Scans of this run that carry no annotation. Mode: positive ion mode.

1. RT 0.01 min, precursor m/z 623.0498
x = [125.9913,331.9548,351.9616,393.9715,413.9767,415.9731,455.9888,475.9926,477.9903,478.9924,540.0065,541.0090,558.0176];
rel_int = [4,7,5,17,14,16,15,19,39,5,100,10,32];

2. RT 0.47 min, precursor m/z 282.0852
x = [154.0678,167.0731,182.0613,183.0629,194.0595,195.0673,210.0562,210.0928,211.0956,222.0596,238.0876,239.0907];
rel_int = [7,7,100,13,6,4,61,60,13,4,91,10];

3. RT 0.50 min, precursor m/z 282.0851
x = [154.0646,167.0744,182.0609,183.0627,194.0619,195.0672,210.0564,210.0919,211.0606,211.0960,222.0543,238.0879,239.0897];
rel_int = [4,4,100,11,9,3,55,50,9,7,3,76,15];

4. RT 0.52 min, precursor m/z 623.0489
x = [289.9470,331.9550,351.9637,353.9567,393.9722,413.9753,415.9709,455.9875,457.9834,475.9962,477.9892,540.0068,541.0081,558.0166];
rel_int = [6,9,6,5,14,10,10,16,6,23,37,100,10,37];

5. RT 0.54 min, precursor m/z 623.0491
x = [125.9925,289.9424,331.9539,351.9597,353.9580,393.9706,413.9761,415.9715,455.9890,457.9816,475.9924,477.9892,540.0052,541.0100,558.0164];
rel_int = [5,6,8,6,5,16,10,12,19,5,19,35,100,10,34];

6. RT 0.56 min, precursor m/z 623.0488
x = [289.9426,331.9548,351.9602,373.9663,393.9702,413.9783,415.9732,455.9886,457.9855,475.9937,477.9908,478.9930,540.0068,541.0068,558.0170,559.0225];
rel_int = [8,9,7,5,16,13,15,15,5,19,36,5,100,12,30,5];

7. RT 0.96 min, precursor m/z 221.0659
x = [79.0286,80.0505,81.0593,107.0604,108.0682,159.0800,170.0732,185.0829,186.0884];
rel_int = [6,19,8,31,100,8,5,53,27];

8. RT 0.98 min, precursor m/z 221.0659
x = [79.0296,80.0496,81.0575,107.0612,108.0685,109.0708,169.0669,170.0716,185.0828,186.0903,187.0932];
rel_int = [11,11,12,60,100,5,6,4,58,29,6];

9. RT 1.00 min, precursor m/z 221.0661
x = [79.0287,80.0505,81.0577,107.0608,108.0684,109.0710,158.0724,159.0789,168.0580,169.0655,170.0710,184.0756,185.0829,186.0900,187.0945];
rel_int = [7,10,9,42,100,5,7,5,5,3,5,3,58,39,5];

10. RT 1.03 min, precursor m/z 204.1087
x = [84.9599,91.0543,93.0720,100.9354,103.0561,118.9479,120.0818,121.0655,130.0659,133.0532,133.0874,134.0598,148.0764,158.0985,174.0903,176.1074,177.1102,178.1106];
rel_int = [31,18,8,6,10,8,23,8,9,21,8,6,61,7,19,100,11,8];

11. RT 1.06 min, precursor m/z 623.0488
x = [331.9554,351.9616,353.9579,393.9718,413.9774,415.9735,455.9889,457.9848,475.9966,477.9898,478.9876,540.0061,541.0107,558.0189];
rel_int = [6,5,5,19,10,13,20,6,19,30,5,100,14,32];

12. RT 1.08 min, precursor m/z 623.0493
x = [331.9558,351.9609,353.9577,393.9749,413.9788,415.9709,455.9904,457.9836,475.9939,477.9884,540.0063,541.0106,558.0165];
rel_int = [10,6,6,19,12,15,17,6,23,40,100,13,28];

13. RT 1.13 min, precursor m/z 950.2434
x = [329.1960,330.1956,644.0092,645.0203,646.0203];
rel_int = [38,12,100,15,4];

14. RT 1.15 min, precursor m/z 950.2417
x = [329.1950,644.0124,645.0208,646.0228];
rel_int = [26,100,13,4];

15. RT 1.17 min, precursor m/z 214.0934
x = [77.0394,84.9596,100.9406,103.0563,118.9462,128.0502,130.0672,154.9667,156.0451,156.0831,158.0617,182.0585,184.0392,184.0761,186.0566,187.0565,202.0483,212.0739];
rel_int = [9,37,7,14,11,16,40,7,21,10,13,5,26,8,100,13,6,13];

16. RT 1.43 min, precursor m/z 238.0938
x = [95.0232,127.0557,139.0321,144.9283,154.0645,182.0610,183.0631,194.0625,195.0707,210.0564,210.0918,211.0936];
rel_int = [6,10,5,6,18,100,23,12,7,37,57,11];

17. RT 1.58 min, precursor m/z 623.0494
x = [274.9314,329.9601,331.9535,333.9509,351.9605,353.9576,393.9746,395.9663,413.9810,415.9739,455.9880,457.9866,475.9946,476.9973,477.9892,540.0064,541.0058,558.0165];
rel_int = [4,3,7,4,8,4,14,3,10,11,18,5,18,5,34,100,11,27];

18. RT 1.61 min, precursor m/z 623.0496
x = [269.9366,289.9440,331.9543,351.9564,353.9546,393.9715,395.9644,413.9763,415.9755,455.9886,457.9830,475.9943,477.9904,540.0055,541.0097,558.0168];
rel_int = [4,7,7,6,4,11,4,7,13,18,6,18,35,100,9,29];

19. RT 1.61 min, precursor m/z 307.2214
x = [118.9979,121.0152,122.0140,123.0101,124.9929,137.0090,138.0109,139.0142,153.0038,155.0200,156.0197,171.0139,173.0185,195.9400,263.9094,305.1599];
rel_int = [13,100,14,7,7,70,6,7,29,22,8,36,5,6,5,6];

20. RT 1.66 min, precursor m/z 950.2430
x = [329.1962,330.1934,644.0102,645.0126,646.0272];
rel_int = [47,10,100,18,3];

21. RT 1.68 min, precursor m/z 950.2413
x = [329.1930,330.1951,331.1967,644.0115,645.0135];
rel_int = [27,8,5,100,15];

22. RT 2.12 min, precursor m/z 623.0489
x = [125.9930,331.9534,333.9530,351.9619,353.9563,391.9791,393.9715,413.9786,415.9727,455.9901,457.9809,475.9943,477.9899,478.9867,540.0061,541.0107,558.0184];
rel_int = [4,7,5,7,5,5,18,12,10,17,5,25,32,5,100,9,33];

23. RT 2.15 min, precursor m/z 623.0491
x = [289.9439,331.9543,351.9606,353.9569,393.9703,395.9671,413.9738,415.9728,455.9855,457.9846,475.9944,477.9916,540.0055,541.0109,558.0155];
rel_int = [4,8,6,6,16,6,12,9,18,6,19,38,100,11,32];

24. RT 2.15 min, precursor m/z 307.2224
x = [104.9848,118.9992,121.0143,122.0120,123.0128,137.0083,138.0077,153.0049,154.0068,157.0001,171.0175];
rel_int = [7,14,100,4,4,34,8,18,5,4,15];

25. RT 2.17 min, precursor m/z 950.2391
x = [158.9669,329.1949,330.1956,331.1880,644.0124,645.0118];
rel_int = [3,30,10,3,100,17];

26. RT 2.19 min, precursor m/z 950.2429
x = [329.1966,330.1991,331.1954,644.0118,645.0083];
rel_int = [29,11,7,100,14];

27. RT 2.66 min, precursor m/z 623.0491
x = [289.9436,331.9574,351.9612,393.9726,395.9667,413.9778,415.9735,455.9865,457.9863,475.9942,477.9891,540.0062,541.0064,558.0189];
rel_int = [7,8,8,15,5,16,11,17,7,19,43,100,15,38];

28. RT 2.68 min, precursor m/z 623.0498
x = [289.9438,331.9580,351.9618,393.9722,413.9778,415.9725,455.9897,475.9945,477.9903,478.9942,540.0071,541.0092,558.0152];
rel_int = [5,10,7,15,13,9,15,17,32,6,100,6,30];

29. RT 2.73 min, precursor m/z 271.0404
x = [65.0388,80.0494,92.0500,93.0535,108.0450,109.0479,110.0616,116.0284,156.0120];
rel_int = [13,8,77,5,100,6,5,12,27];

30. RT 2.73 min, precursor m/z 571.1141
x = [279.0893,293.0157,295.0136,301.0740,302.0767,303.0701,308.9782];
rel_int = [6,15,4,100,16,7,3];

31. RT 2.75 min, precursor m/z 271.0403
x = [65.0391,80.0497,92.0499,93.0532,108.0449,109.0476,110.0602,116.0283,156.0123];
rel_int = [16,9,79,6,100,6,4,10,23];

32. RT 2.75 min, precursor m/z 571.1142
x = [293.0137,301.0735,302.0776,303.0725];
rel_int = [16,100,13,7];

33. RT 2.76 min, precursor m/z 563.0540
x = [92.0499,108.0444,109.0532,156.0114,186.0351,271.0338,272.0378,293.0154,294.0175,295.0123,301.0718,308.9800,326.9877,345.0024,363.0122,432.9373,451.4749,479.4781];
rel_int = [4,9,4,9,5,6,3,100,18,12,3,11,4,7,4,3,3,4];

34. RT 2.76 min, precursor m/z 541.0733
x = [108.0457,116.0288,156.0123,157.0145,158.0086,271.0329,272.0340,273.0286,344.9983];
rel_int = [15,6,100,4,4,49,11,3,4];

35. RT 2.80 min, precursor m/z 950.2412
x = [329.1984,330.2013,331.1739,644.0091,645.0143,763.8755];
rel_int = [24,6,6,100,19,4];

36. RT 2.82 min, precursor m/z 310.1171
x = [137.0123,182.0608,210.0561,210.0911,211.0618,211.0986,238.0871,239.0905,282.0773];
rel_int = [4,21,30,18,4,5,100,14,14];

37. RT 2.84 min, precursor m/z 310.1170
x = [182.0612,183.0634,210.0573,210.0923,211.0605,211.0961,236.0727,238.0870,239.0919,282.0774,283.0809];
rel_int = [32,4,39,31,4,5,3,100,13,16,5];

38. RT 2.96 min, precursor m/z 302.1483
x = [154.0653,182.0611,210.0566,210.0926,213.0773,238.0881,239.0902,262.8668,270.1096];
rel_int = [4,17,26,23,3,100,11,4,11];

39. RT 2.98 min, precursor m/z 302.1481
x = [84.9606,114.9171,182.0608,183.0613,210.0574,210.0925,211.0587,211.0988,238.0880,239.0871,270.1108];
rel_int = [5,3,17,3,30,25,3,3,100,12,21];

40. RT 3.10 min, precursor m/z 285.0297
x = [65.0392,80.0501,92.0500,93.0535,108.0448,109.0483,110.0606,130.0173,156.0120];
rel_int = [14,8,79,5,100,6,4,10,24];

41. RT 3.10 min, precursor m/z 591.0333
x = [156.0123,285.0217,307.0038,308.0060,309.0011,314.0008,322.9719,340.9755,358.9903,376.9977,378.9974];
rel_int = [18,10,100,12,34,6,9,5,8,5,3];

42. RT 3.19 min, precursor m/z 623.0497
x = [289.9427,291.9388,331.9550,333.9547,351.9617,393.9719,413.9800,415.9747,455.9889,475.9965,477.9908,478.9905,540.0074,541.0073,558.0176];
rel_int = [6,5,9,5,7,20,11,16,18,22,36,5,100,15,33];

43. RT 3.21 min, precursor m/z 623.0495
x = [289.9445,290.9304,329.9561,331.9515,351.9623,393.9725,413.9789,415.9748,455.9871,457.9861,475.9945,477.9911,478.9877,540.0073,541.0114,558.0164,559.0226];
rel_int = [5,5,5,6,5,18,9,12,16,6,19,40,5,100,11,30,5];

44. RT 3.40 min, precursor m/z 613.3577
x = [197.0901,433.4558,495.3226,610.3409];
rel_int = [18,19,16,100];

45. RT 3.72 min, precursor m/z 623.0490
x = [289.9423,329.9622,331.9559,351.9600,393.9702,413.9766,415.9731,455.9871,457.9847,475.9926,476.9979,477.9908,478.9847,540.0064,541.0111,558.0172];
rel_int = [5,4,11,8,20,11,15,22,6,21,5,35,5,100,12,31];

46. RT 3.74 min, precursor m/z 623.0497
x = [125.9914,289.9459,331.9547,351.9616,393.9708,413.9793,415.9749,455.9875,475.9912,477.9889,478.9908,540.0063,541.0088,558.0160];
rel_int = [5,8,10,7,20,10,11,14,19,34,5,100,10,31];

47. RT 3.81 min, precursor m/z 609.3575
x = [73.0287,89.0606,238.9979,246.9449,456.2697,494.2668,607.3203];
rel_int = [32,47,29,28,36,32,100];

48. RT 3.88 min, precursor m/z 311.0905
x = [65.0389,80.0502,92.0500,93.0551,108.0448,109.0478,127.0510,141.0538,154.0618,155.0685,156.0119,156.0775,157.0489,157.0802,173.0587,218.0236,230.0803,245.1045];
rel_int = [5,4,41,4,69,5,6,10,17,6,25,100,3,8,13,6,5,6];

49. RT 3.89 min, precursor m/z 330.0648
x = [92.0497,108.0443,109.0510,121.0134,122.0127,138.0111,155.0218,156.0113,156.0777,170.0541,171.0147,176.0420,194.0273,202.0363,212.0334,239.0188,311.0823,312.0841];
rel_int = [40,85,25,43,29,24,22,52,100,37,19,20,36,34,27,24,78,26];

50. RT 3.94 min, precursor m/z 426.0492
x = [92.0513,108.0441,140.0686,156.0121,156.0823,157.0180,158.0197,183.0949,229.9288,247.0547,331.2156];
rel_int = [7,32,5,100,12,6,7,7,7,8,8];

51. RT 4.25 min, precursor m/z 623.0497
x = [289.9447,290.9302,291.9401,331.9559,393.9721,413.9788,415.9732,455.9869,475.9945,477.9901,540.0064,541.0073,558.0183];
rel_int = [7,6,5,11,15,10,10,20,16,33,100,12,35];

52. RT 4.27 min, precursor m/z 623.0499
x = [289.9420,331.9539,351.9600,352.9478,353.9588,373.9651,393.9725,413.9753,415.9735,455.9880,475.9955,477.9905,478.9876,540.0056,541.0100,558.0198];
rel_int = [5,7,9,4,5,5,20,11,12,15,21,34,6,100,11,31];

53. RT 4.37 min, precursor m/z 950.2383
x = [193.0847,329.1981,330.2017,331.1858,376.2357,622.0310,644.0097,645.0084,893.5851];
rel_int = [7,31,8,6,4,7,100,13,5];

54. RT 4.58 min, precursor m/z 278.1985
x = [91.0547,105.0705,115.0545,117.0703,129.0703,155.0862,178.0784,179.0854,191.0863,192.0918,193.1005,203.0862,204.0937,205.1017,217.1015,218.1098,219.1144,233.1334];
rel_int = [57,67,25,69,30,35,42,43,100,29,19,55,44,50,24,67,12,44];

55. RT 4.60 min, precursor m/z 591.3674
x = [117.0696,233.1327,234.1385,278.1912,279.1935];
rel_int = [3,14,4,100,24];

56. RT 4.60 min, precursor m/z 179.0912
x = [84.9615,91.0536,98.9737,128.0627,151.0549,152.0616,153.0664,169.0653,176.0622,177.0700];
rel_int = [10,7,8,13,21,100,24,19,68,47];

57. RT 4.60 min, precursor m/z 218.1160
x = [74.9299,88.9532,202.0781,203.0853,204.0914,215.0871,216.0944];
rel_int = [3,4,100,57,7,35,17];

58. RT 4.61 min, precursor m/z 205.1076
x = [74.9316,77.0408,84.9615,91.0557,114.9511,128.0613,155.0610,165.0692,176.0650,178.0784,189.0702,190.0787,201.0666,202.0788,203.0849];
rel_int = [3,5,7,4,3,15,13,12,4,14,28,14,3,100,78];

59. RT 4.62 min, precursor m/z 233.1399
x = [91.0551,105.0702,115.0548,117.0702,141.0704,178.0787,179.0836,189.0714,190.0795,191.0863,192.0937,202.0789,203.0863,204.0925,205.1003,215.0878,217.1016,218.1099];
rel_int = [43,17,22,20,11,31,12,16,15,37,13,38,100,46,21,14,44,44];

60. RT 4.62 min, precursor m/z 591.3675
x = [91.0545,233.1340,234.1404,278.1916,279.1939,280.1973];
rel_int = [5,12,3,100,24,5];

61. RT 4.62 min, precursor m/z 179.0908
x = [118.9198,136.9350,150.9565,152.0616,176.0623,177.0705];
rel_int = [11,11,14,67,100,39];

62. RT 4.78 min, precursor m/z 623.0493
x = [331.9535,333.9515,351.9631,393.9717,413.9800,415.9747,455.9866,457.9853,475.9960,477.9899,540.0079,541.0101,558.0171];
rel_int = [9,4,7,19,10,11,18,4,18,33,100,11,31];

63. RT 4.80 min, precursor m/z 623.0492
x = [289.9443,331.9580,353.9529,393.9722,413.9788,415.9727,455.9859,457.9855,475.9944,477.9905,478.9873,540.0058,541.0096,558.0167,559.0177];
rel_int = [8,10,5,23,10,13,15,6,22,43,6,100,11,31,5];

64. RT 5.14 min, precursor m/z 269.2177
x = [74.9309,129.0703,140.9157,156.0780,183.1089,184.1131,185.1160,210.9421,212.1078,213.1117,240.1053];
rel_int = [5,6,5,11,4,100,16,4,31,8,5];

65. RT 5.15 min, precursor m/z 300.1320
x = [184.1124,212.1086,213.1111,268.0974,269.1014];
rel_int = [25,27,6,100,15];

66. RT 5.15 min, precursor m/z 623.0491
x = [322.1058,323.1083,324.1118,413.9805,455.9875,475.9936,477.9892,540.0056,541.0026,558.0190];
rel_int = [100,18,3,3,5,6,8,25,3,8];

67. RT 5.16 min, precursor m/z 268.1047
x = [156.0800,180.0795,184.1129,185.1169,196.1125,212.1084,213.1147];
rel_int = [4,3,100,18,3,37,7];

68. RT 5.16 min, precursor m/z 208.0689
x = [70.9795,84.9599,121.1027,131.0014,140.9654,149.0143,184.1132,196.1127];
rel_int = [56,100,24,32,23,22,83,26];

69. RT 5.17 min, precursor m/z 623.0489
x = [269.9377,291.9398,322.1059,323.1096,331.9541,351.9633,353.9604,393.9704,413.9774,415.9727,455.9904,457.9840,475.9936,477.9888,478.9927,540.0059,541.0094,558.0164];
rel_int = [5,6,100,21,7,7,4,18,12,10,13,6,20,32,5,87,11,38];

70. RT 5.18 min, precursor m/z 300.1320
x = [184.1122,185.1143,212.1084,213.1127,268.0977,269.1021];
rel_int = [19,5,33,4,100,14];

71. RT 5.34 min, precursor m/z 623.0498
x = [289.9466,331.9557,351.9598,393.9750,413.9748,415.9747,455.9883,457.9864,475.9972,477.9897,478.9896,540.0061,541.0134,542.0137,558.0168];
rel_int = [6,10,5,21,11,9,15,6,20,43,5,100,14,5,35];

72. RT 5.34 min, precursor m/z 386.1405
x = [92.0493,98.9738,106.0647,108.0424,145.1012,153.0782,215.0933,229.1106,230.1118,231.1232,304.8842,305.1291,306.1334,312.9157,320.1536,323.0883];
rel_int = [5,6,18,7,6,5,17,100,41,29,5,10,6,5,7,5];

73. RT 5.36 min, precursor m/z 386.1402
x = [106.0672,106.9809,108.0439,125.0586,126.0636,156.0103,157.0480,188.9215,202.0963,214.0880,215.0944,229.1087,230.1209,231.1249,293.0697,294.9076];
rel_int = [7,6,10,7,8,6,9,14,9,8,16,100,17,44,9,7];

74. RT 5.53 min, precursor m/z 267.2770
x = [130.0674,154.0643,156.0801,184.1134,185.1158,212.1078,213.1092];
rel_int = [3,5,5,100,13,37,9];

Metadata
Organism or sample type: Homo sapiens
Instrument: maXis
Run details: run type: standard; material: standard mix
Dataset: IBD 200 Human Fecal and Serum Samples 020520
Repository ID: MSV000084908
